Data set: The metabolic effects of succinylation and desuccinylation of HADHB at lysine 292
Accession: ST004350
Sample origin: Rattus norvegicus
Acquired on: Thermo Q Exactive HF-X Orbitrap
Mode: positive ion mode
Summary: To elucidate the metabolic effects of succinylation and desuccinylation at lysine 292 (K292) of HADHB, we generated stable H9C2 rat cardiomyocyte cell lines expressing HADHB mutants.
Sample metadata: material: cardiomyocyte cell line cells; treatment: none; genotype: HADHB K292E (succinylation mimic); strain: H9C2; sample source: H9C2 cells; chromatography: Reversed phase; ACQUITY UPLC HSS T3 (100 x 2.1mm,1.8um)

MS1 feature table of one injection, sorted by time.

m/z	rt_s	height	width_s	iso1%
419.741	129	1.8e6	4	-
216.791	129	1.6e6	4	-
474.234	129	1.4e6	3	61
282.119	129	1.0e6	4	-
275.857	130	2.4e6	4	42
247.114	130	2.4e6	7	-
258.663	130	2.1e6	6	-
223.021	130	1.9e6	7	-
297.652	130	1.8e6	4	-
357.603	130	1.1e6	4	-
201.123	130	9.7e5	7	-
304.188	130	9.0e5	3	-
233.636	131	5.8e6	4	-
255.813	131	5.8e6	4	34
274.176	131	4.6e6	6	-
114.055	131	4.0e6	11	-
229.155	131	3.6e6	9	-
279.686	131	3.4e6	6	-
363.219	131	2.1e6	5	-
266.179	131	1.8e6	3	-
338.342	131	1.8e6	6	-
337.151	131	1.8e6	6	-
318.439	131	1.5e6	16	-
370.866	131	1.3e6	10	-
96.045	131	1.1e6	8	-
206.040	131	1.0e6	28	-
115.095	131	1.0e6	25	-
168.064	132	5.4e6	8	-
290.515	132	4.5e6	5	53
435.271	132	2.7e6	5	-
140.069	132	2.3e6	5	-
398.194	132	1.9e6	4	-
297.083	132	1.7e6	7	-
372.208	132	1.7e6	7	-
169.977	132	1.0e6	34	-
183.101	132	9.1e5	11	-
149.079	132	9.1e6	5	-
149.112	132	8.9e6	5	-
86.061	132	8.7e6	10	-
121.084	132	6.4e6	5	-
146.081	132	5.6e6	9	-
350.705	132	4.7e6	4	-
254.092	132	4.3e6	7	-
350.955	132	4.0e6	5	-
536.298	132	3.9e6	8	56
190.084	132	3.9e6	7	-
293.705	132	3.1e6	5	-
233.876	132	2.5e6	13	-
376.704	132	2.5e6	4	-
95.080	132	2.3e6	5	-
164.101	132	1.8e6	6	-
327.682	132	1.8e6	4	-
357.804	132	1.8e6	7	-
119.080	132	1.3e6	4	-
172.073	132	1.3e6	4	-
467.604	132	1.2e6	6	-
136.106	133	1.1e7	5	-
173.079	133	8.8e6	7	-
137.113	133	8.8e6	5	-
147.099	133	8.5e6	5	-
419.248	133	7.9e6	4	27
270.136	133	7.7e6	5	38
123.097	133	7.6e6	5	-
98.513	133	7.6e6	143	-
174.085	133	6.6e6	5	-
327.511	133	5.9e6	14	43
81.521	133	5.7e6	211	-
145.084	133	4.1e6	7	-
134.090	133	3.6e6	4	-
133.084	133	3.5e6	7	-
118.073	133	2.4e6	4	-
115.054	133	2.4e6	8	-
219.819	133	2.3e6	5	-
274.153	133	2.0e6	4	-
94.074	133	1.6e6	4	-
175.090	133	1.5e6	5	-
379.223	133	1.5e6	8	-
162.110	133	1.4e6	5	-
257.174	133	1.4e6	5	-
280.179	133	1.3e6	8	-
123.041	133	1.0e6	20	-
329.225	133	9.9e5	6	-
204.393	133	9.8e5	10	-
132.082	134	9.8e6	5	-
170.060	134	8.4e6	7	18
414.220	134	7.2e6	4	29
376.551	134	5.7e6	4	66
130.065	134	4.6e6	9	-
157.084	134	4.6e6	6	-
208.116	134	2.6e6	6	-
295.166	134	2.5e6	5	-
253.636	134	2.4e6	7	-
244.166	134	2.3e6	6	-
130.492	134	2.2e6	73	-
160.076	134	2.1e6	8	-
135.100	134	1.9e6	4	-
120.076	134	1.7e6	12	-
325.687	134	1.6e6	4	-
251.000	134	1.5e6	15	-
80.050	135	1.0e7	41	8
117.058	135	3.6e6	10	-
143.073	135	3.4e6	7	-
142.065	135	3.3e6	6	-
249.061	135	3.1e6	4	-
324.190	135	2.9e6	3	-
119.069	135	2.3e6	10	-
351.206	135	2.1e6	6	-
467.270	135	1.8e6	7	-
135.117	135	9.8e5	21	-
217.461	135	7.6e6	4	47
221.655	135	1.6e6	4	-
318.691	135	1.0e6	5	-
120.967	135	9.4e5	4	-
187.065	135	9.3e5	8	-
236.665	136	4.8e6	4	24
474.294	136	3.2e6	5	-
151.005	136	1.8e6	149	-
357.692	136	1.3e6	4	-
230.660	136	1.2e6	6	-
151.061	136	9.3e5	68	-
567.488	137	8.3e6	4	-
484.744	137	7.8e6	4	49
529.026	137	7.4e6	3	60
529.275	137	6.8e6	4	40
401.252	137	6.4e6	4	-
187.095	137	2.5e6	8	-
247.165	137	2.5e6	5	-
272.826	137	2.4e6	4	-
444.032	137	1.1e6	14	-
163.141	137	8.8e5	8	-
86.097	138	7.8e6	11	-
410.106	138	5.7e6	7	-
84.045	138	4.3e6	282	-
944.138	138	2.7e6	6	91
179.092	138	1.5e6	7	-
286.177	138	1.2e6	11	-
307.586	138	1.1e6	11	-
201.072	138	3.8e6	7	-
292.693	138	3.3e6	5	-
251.173	138	1.9e6	7	-
365.216	138	1.9e6	3	-
355.704	138	1.7e6	4	-
99.532	138	1.1e6	32	-
110.025	138	9.6e5	8	-
89.080	138	9.4e5	107	-
93.070	138	8.9e5	34	-
564.294	139	8.1e6	6	61
141.010	139	5.5e6	5	-
86.061	139	3.7e6	21	-
618.564	139	3.5e6	3	94
272.178	139	3.4e6	4	-
444.283	139	3.3e6	5	-
369.205	139	3.2e6	6	-
142.086	139	3.1e6	6	-
260.162	139	2.9e6	5	-
137.015	139	2.7e6	4	-
222.650	139	2.7e6	5	-
112.076	139	2.6e6	8	-
244.012	139	2.4e6	8	-
222.029	139	2.2e6	5	-
430.231	139	1.8e6	4	-
143.007	139	1.4e6	4	-
233.059	139	1.2e6	8	-
593.157	139	1.2e6	6	-
263.141	139	1.1e6	5	-
155.039	139	1.1e6	6	-
262.148	139	1.1e6	6	-
320.167	140	8.4e6	5	37
91.055	140	7.8e6	10	-
277.105	140	7.0e6	5	-
618.813	140	4.0e6	5	-
414.238	140	3.9e6	5	-
561.534	140	3.3e6	4	-
561.284	140	2.3e6	3	-
351.214	140	2.3e6	4	-
241.074	140	2.1e6	5	-
566.285	140	2.0e6	4	-
82.538	140	1.7e6	33	-
678.357	140	1.6e6	7	-
399.220	140	1.6e6	5	-
253.951	140	1.3e6	17	-
419.315	140	1.1e6	14	-
183.101	140	9.5e5	19	-
206.040	140	9.4e5	74	-
497.275	141	5.1e6	5	55
333.868	141	3.6e6	4	-
494.944	141	3.4e6	5	90
256.849	141	2.7e6	4	-
264.181	141	2.6e6	5	-
331.197	141	2.3e6	5	-
318.149	141	2.2e6	5	-
678.604	141	2.0e6	5	-
413.985	141	1.8e6	3	-
366.210	141	1.7e6	5	-
520.778	141	1.2e6	3	-
124.039	141	1.2e6	38	-
351.191	141	1.1e6	5	-
210.009	141	1.0e6	41	-
85.029	141	1.0e6	88	-
293.183	141	6.7e6	5	35
